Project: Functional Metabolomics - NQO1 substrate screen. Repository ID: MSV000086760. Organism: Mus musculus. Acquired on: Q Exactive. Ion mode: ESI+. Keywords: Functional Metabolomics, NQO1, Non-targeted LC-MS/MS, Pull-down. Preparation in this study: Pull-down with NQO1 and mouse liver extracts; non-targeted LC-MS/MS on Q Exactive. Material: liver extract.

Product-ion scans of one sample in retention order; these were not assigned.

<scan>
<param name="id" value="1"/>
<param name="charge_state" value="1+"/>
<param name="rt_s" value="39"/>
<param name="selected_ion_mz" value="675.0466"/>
<ms2>
  <peak MZ="261.088" height="10"/>
  <peak MZ="277.062" height="8"/>
  <peak MZ="283.070" height="100"/>
  <peak MZ="284.073" height="5"/>
  <peak MZ="285.067" height="4"/>
  <peak MZ="299.044" height="56"/>
  <peak MZ="543.151" height="2"/>
</ms2>
</scan>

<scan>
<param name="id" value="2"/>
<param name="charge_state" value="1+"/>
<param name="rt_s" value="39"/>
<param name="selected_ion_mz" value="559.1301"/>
<ms2>
  <peak MZ="239.107" height="2"/>
  <peak MZ="252.078" height="4"/>
  <peak MZ="261.089" height="22"/>
  <peak MZ="262.092" height="2"/>
  <peak MZ="283.070" height="100"/>
  <peak MZ="284.073" height="3"/>
  <peak MZ="285.067" height="13"/>
  <peak MZ="299.044" height="25"/>
</ms2>
</scan>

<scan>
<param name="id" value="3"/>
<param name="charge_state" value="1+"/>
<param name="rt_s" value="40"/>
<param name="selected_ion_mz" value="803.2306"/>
<ms2>
  <peak MZ="104.107" height="8"/>
  <peak MZ="239.107" height="73"/>
  <peak MZ="240.110" height="7"/>
  <peak MZ="241.102" height="5"/>
  <peak MZ="258.112" height="7"/>
  <peak MZ="261.089" height="100"/>
  <peak MZ="262.090" height="7"/>
  <peak MZ="277.063" height="28"/>
  <peak MZ="283.070" height="46"/>
  <peak MZ="284.073" height="4"/>
</ms2>
</scan>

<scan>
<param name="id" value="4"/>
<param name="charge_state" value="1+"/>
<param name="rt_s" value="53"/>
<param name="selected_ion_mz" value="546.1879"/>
<ms2>
  <peak MZ="76.022" height="23"/>
  <peak MZ="116.016" height="3"/>
  <peak MZ="130.050" height="5"/>
  <peak MZ="131.118" height="4"/>
  <peak MZ="144.012" height="4"/>
  <peak MZ="162.022" height="21"/>
  <peak MZ="179.049" height="36"/>
  <peak MZ="233.060" height="12"/>
  <peak MZ="239.106" height="100"/>
  <peak MZ="308.092" height="33"/>
</ms2>
</scan>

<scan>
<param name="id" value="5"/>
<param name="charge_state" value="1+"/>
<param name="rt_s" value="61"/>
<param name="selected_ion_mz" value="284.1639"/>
<ms2>
  <peak MZ="131.118" height="4"/>
  <peak MZ="152.057" height="43"/>
  <peak MZ="239.106" height="100"/>
</ms2>
</scan>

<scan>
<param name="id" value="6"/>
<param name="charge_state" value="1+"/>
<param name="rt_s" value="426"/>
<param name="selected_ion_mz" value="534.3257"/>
<ms2>
  <peak MZ="126.022" height="100"/>
  <peak MZ="127.027" height="7"/>
  <peak MZ="159.117" height="5"/>
  <peak MZ="160.120" height="5"/>
  <peak MZ="161.133" height="5"/>
  <peak MZ="320.245" height="8"/>
  <peak MZ="338.257" height="17"/>
  <peak MZ="356.267" height="10"/>
  <peak MZ="463.271" height="17"/>
  <peak MZ="481.282" height="20"/>
</ms2>
</scan>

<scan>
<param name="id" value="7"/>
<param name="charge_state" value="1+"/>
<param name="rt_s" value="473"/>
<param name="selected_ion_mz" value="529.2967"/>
<ms2>
  <peak MZ="50.982" height="2"/>
  <peak MZ="126.022" height="100"/>
  <peak MZ="317.226" height="6"/>
  <peak MZ="335.238" height="21"/>
  <peak MZ="353.247" height="16"/>
  <peak MZ="460.255" height="6"/>
  <peak MZ="478.265" height="14"/>
  <peak MZ="496.269" height="13"/>
</ms2>
</scan>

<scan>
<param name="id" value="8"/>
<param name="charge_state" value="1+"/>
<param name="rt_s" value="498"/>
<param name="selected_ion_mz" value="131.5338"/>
<ms2>
  <peak MZ="78.999" height="8"/>
  <peak MZ="79.018" height="7"/>
  <peak MZ="87.004" height="3"/>
  <peak MZ="88.004" height="100"/>
  <peak MZ="88.076" height="3"/>
  <peak MZ="97.010" height="25"/>
  <peak MZ="111.020" height="5"/>
  <peak MZ="115.964" height="24"/>
  <peak MZ="116.972" height="4"/>
</ms2>
</scan>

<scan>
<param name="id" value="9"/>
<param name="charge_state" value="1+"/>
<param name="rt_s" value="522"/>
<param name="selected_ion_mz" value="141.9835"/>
<ms2>
  <peak MZ="59.931" height="10"/>
  <peak MZ="76.999" height="21"/>
  <peak MZ="77.997" height="11"/>
  <peak MZ="86.004" height="25"/>
  <peak MZ="87.002" height="22"/>
  <peak MZ="98.014" height="19"/>
  <peak MZ="100.957" height="20"/>
  <peak MZ="101.003" height="24"/>
  <peak MZ="118.968" height="100"/>
  <peak MZ="141.983" height="9"/>
</ms2>
</scan>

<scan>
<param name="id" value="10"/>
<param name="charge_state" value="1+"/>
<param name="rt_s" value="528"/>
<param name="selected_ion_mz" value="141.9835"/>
<ms2>
  <peak MZ="59.931" height="11"/>
  <peak MZ="76.999" height="27"/>
  <peak MZ="77.997" height="12"/>
  <peak MZ="86.004" height="31"/>
  <peak MZ="87.002" height="22"/>
  <peak MZ="89.008" height="15"/>
  <peak MZ="98.014" height="26"/>
  <peak MZ="100.957" height="23"/>
  <peak MZ="101.003" height="17"/>
  <peak MZ="118.968" height="100"/>
</ms2>
</scan>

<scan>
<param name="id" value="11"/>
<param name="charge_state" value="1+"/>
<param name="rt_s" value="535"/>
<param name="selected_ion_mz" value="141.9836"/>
<ms2>
  <peak MZ="59.931" height="14"/>
  <peak MZ="76.999" height="11"/>
  <peak MZ="77.997" height="16"/>
  <peak MZ="86.004" height="27"/>
  <peak MZ="87.002" height="12"/>
  <peak MZ="98.013" height="23"/>
  <peak MZ="100.957" height="25"/>
  <peak MZ="101.003" height="22"/>
  <peak MZ="118.968" height="100"/>
  <peak MZ="141.984" height="11"/>
</ms2>
</scan>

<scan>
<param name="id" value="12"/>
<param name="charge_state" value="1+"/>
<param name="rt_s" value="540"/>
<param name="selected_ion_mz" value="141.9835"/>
<ms2>
  <peak MZ="59.931" height="15"/>
  <peak MZ="76.999" height="14"/>
  <peak MZ="77.997" height="7"/>
  <peak MZ="86.004" height="22"/>
  <peak MZ="87.001" height="10"/>
  <peak MZ="89.008" height="10"/>
  <peak MZ="98.013" height="14"/>
  <peak MZ="100.957" height="25"/>
  <peak MZ="101.003" height="16"/>
  <peak MZ="118.968" height="100"/>
</ms2>
</scan>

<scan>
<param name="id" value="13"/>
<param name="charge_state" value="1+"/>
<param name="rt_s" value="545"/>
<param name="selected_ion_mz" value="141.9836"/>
<ms2>
  <peak MZ="59.931" height="12"/>
  <peak MZ="76.999" height="16"/>
  <peak MZ="77.997" height="10"/>
  <peak MZ="86.004" height="23"/>
  <peak MZ="87.002" height="18"/>
  <peak MZ="89.008" height="12"/>
  <peak MZ="98.013" height="20"/>
  <peak MZ="100.957" height="27"/>
  <peak MZ="101.003" height="20"/>
  <peak MZ="118.967" height="100"/>
</ms2>
</scan>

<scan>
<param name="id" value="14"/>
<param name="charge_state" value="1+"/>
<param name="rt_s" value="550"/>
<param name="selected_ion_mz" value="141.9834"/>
<ms2>
  <peak MZ="59.931" height="12"/>
  <peak MZ="76.999" height="14"/>
  <peak MZ="77.997" height="18"/>
  <peak MZ="86.004" height="26"/>
  <peak MZ="87.002" height="20"/>
  <peak MZ="89.008" height="12"/>
  <peak MZ="98.014" height="26"/>
  <peak MZ="100.957" height="25"/>
  <peak MZ="101.003" height="19"/>
  <peak MZ="118.968" height="100"/>
</ms2>
</scan>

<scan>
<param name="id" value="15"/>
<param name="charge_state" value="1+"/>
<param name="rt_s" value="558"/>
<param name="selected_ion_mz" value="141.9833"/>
<ms2>
  <peak MZ="59.931" height="8"/>
  <peak MZ="76.999" height="11"/>
  <peak MZ="77.997" height="7"/>
  <peak MZ="86.004" height="20"/>
  <peak MZ="87.002" height="18"/>
  <peak MZ="98.014" height="15"/>
  <peak MZ="100.957" height="20"/>
  <peak MZ="101.003" height="17"/>
  <peak MZ="118.967" height="100"/>
  <peak MZ="141.983" height="11"/>
</ms2>
</scan>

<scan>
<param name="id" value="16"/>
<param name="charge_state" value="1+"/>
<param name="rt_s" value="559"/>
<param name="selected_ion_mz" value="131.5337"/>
<ms2>
  <peak MZ="78.999" height="8"/>
  <peak MZ="79.018" height="5"/>
  <peak MZ="88.004" height="100"/>
  <peak MZ="97.010" height="23"/>
  <peak MZ="111.020" height="7"/>
  <peak MZ="115.964" height="27"/>
  <peak MZ="116.972" height="4"/>
</ms2>
</scan>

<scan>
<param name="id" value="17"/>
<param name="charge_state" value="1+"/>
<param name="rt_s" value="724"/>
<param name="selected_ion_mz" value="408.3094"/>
<ms2>
  <peak MZ="81.019" height="100"/>
  <peak MZ="94.027" height="34"/>
  <peak MZ="150.089" height="14"/>
  <peak MZ="164.105" height="16"/>
  <peak MZ="178.121" height="17"/>
  <peak MZ="192.136" height="12"/>
  <peak MZ="206.152" height="15"/>
  <peak MZ="221.175" height="30"/>
  <peak MZ="250.178" height="97"/>
  <peak MZ="266.173" height="24"/>
</ms2>
</scan>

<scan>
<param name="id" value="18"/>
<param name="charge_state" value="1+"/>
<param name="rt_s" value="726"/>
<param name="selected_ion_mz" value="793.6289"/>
<ms2>
  <peak MZ="81.019" height="93"/>
  <peak MZ="94.027" height="29"/>
  <peak MZ="150.089" height="13"/>
  <peak MZ="164.105" height="14"/>
  <peak MZ="178.120" height="14"/>
  <peak MZ="206.152" height="12"/>
  <peak MZ="221.176" height="62"/>
  <peak MZ="236.163" height="25"/>
  <peak MZ="250.178" height="100"/>
  <peak MZ="266.173" height="24"/>
</ms2>
</scan>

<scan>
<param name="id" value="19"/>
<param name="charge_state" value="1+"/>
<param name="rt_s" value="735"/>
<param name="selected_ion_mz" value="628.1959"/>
<ms2>
  <peak MZ="73.047" height="68"/>
  <peak MZ="91.058" height="62"/>
  <peak MZ="223.064" height="62"/>
  <peak MZ="225.043" height="37"/>
  <peak MZ="281.051" height="16"/>
  <peak MZ="285.010" height="65"/>
  <peak MZ="299.062" height="43"/>
  <peak MZ="355.070" height="100"/>
  <peak MZ="359.028" height="14"/>
  <peak MZ="371.102" height="32"/>
</ms2>
</scan>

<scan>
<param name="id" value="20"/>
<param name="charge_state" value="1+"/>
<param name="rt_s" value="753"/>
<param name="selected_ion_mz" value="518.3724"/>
<ms2>
  <peak MZ="55.018" height="23"/>
  <peak MZ="117.017" height="11"/>
  <peak MZ="145.012" height="16"/>
  <peak MZ="218.241" height="6"/>
  <peak MZ="249.070" height="10"/>
  <peak MZ="258.973" height="8"/>
  <peak MZ="305.131" height="28"/>
  <peak MZ="361.193" height="100"/>
  <peak MZ="417.256" height="52"/>
  <peak MZ="473.318" height="32"/>
</ms2>
</scan>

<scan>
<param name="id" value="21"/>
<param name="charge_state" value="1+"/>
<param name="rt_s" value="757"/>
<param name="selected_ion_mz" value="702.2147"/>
<ms2>
  <peak MZ="73.047" height="81"/>
  <peak MZ="91.058" height="82"/>
  <peak MZ="167.056" height="25"/>
  <peak MZ="223.064" height="65"/>
  <peak MZ="225.044" height="37"/>
  <peak MZ="285.010" height="58"/>
  <peak MZ="299.063" height="68"/>
  <peak MZ="355.071" height="100"/>
  <peak MZ="359.029" height="43"/>
  <peak MZ="371.102" height="30"/>
</ms2>
</scan>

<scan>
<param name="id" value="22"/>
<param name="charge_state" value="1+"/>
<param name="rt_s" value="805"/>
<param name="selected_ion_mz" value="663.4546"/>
<ms2>
  <peak MZ="57.070" height="35"/>
  <peak MZ="90.977" height="7"/>
  <peak MZ="147.118" height="8"/>
  <peak MZ="188.113" height="6"/>
  <peak MZ="327.080" height="36"/>
  <peak MZ="383.141" height="60"/>
  <peak MZ="439.205" height="63"/>
  <peak MZ="495.267" height="100"/>
  <peak MZ="551.330" height="38"/>
  <peak MZ="607.395" height="11"/>
</ms2>
</scan>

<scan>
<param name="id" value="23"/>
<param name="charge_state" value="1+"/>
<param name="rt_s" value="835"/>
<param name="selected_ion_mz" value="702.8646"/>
<ms2>
  <peak MZ="90.977" height="50"/>
  <peak MZ="158.964" height="56"/>
  <peak MZ="226.952" height="100"/>
  <peak MZ="294.938" height="3"/>
  <peak MZ="362.927" height="12"/>
  <peak MZ="628.285" height="2"/>
</ms2>
</scan>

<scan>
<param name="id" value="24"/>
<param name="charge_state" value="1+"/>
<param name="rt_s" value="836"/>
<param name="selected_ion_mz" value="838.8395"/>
<ms2>
  <peak MZ="90.977" height="40"/>
  <peak MZ="91.886" height="3"/>
  <peak MZ="158.964" height="48"/>
  <peak MZ="226.952" height="100"/>
  <peak MZ="294.941" height="3"/>
  <peak MZ="334.101" height="2"/>
  <peak MZ="362.926" height="13"/>
  <peak MZ="376.311" height="3"/>
  <peak MZ="430.917" height="12"/>
  <peak MZ="701.313" height="3"/>
</ms2>
</scan>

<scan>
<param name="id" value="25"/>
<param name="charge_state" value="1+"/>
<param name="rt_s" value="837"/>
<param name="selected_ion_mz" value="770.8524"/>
<ms2>
  <peak MZ="90.977" height="43"/>
  <peak MZ="158.964" height="47"/>
  <peak MZ="226.952" height="100"/>
  <peak MZ="294.939" height="3"/>
  <peak MZ="362.927" height="13"/>
  <peak MZ="430.914" height="3"/>
</ms2>
</scan>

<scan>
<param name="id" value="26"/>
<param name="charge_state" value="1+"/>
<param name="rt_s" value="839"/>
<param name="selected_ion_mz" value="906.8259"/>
<ms2>
  <peak MZ="90.977" height="42"/>
  <peak MZ="158.964" height="44"/>
  <peak MZ="226.952" height="100"/>
  <peak MZ="294.940" height="3"/>
  <peak MZ="362.928" height="17"/>
  <peak MZ="430.911" height="6"/>
  <peak MZ="557.508" height="3"/>
  <peak MZ="728.122" height="2"/>
</ms2>
</scan>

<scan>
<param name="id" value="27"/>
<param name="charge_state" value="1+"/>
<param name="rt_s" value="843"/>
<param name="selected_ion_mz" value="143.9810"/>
<ms2>
  <peak MZ="56.965" height="12"/>
  <peak MZ="61.008" height="8"/>
  <peak MZ="70.013" height="61"/>
  <peak MZ="79.018" height="100"/>
  <peak MZ="80.016" height="7"/>
  <peak MZ="82.023" height="7"/>
  <peak MZ="88.023" height="20"/>
  <peak MZ="91.028" height="15"/>
  <peak MZ="102.954" height="7"/>
  <peak MZ="120.965" height="30"/>
</ms2>
</scan>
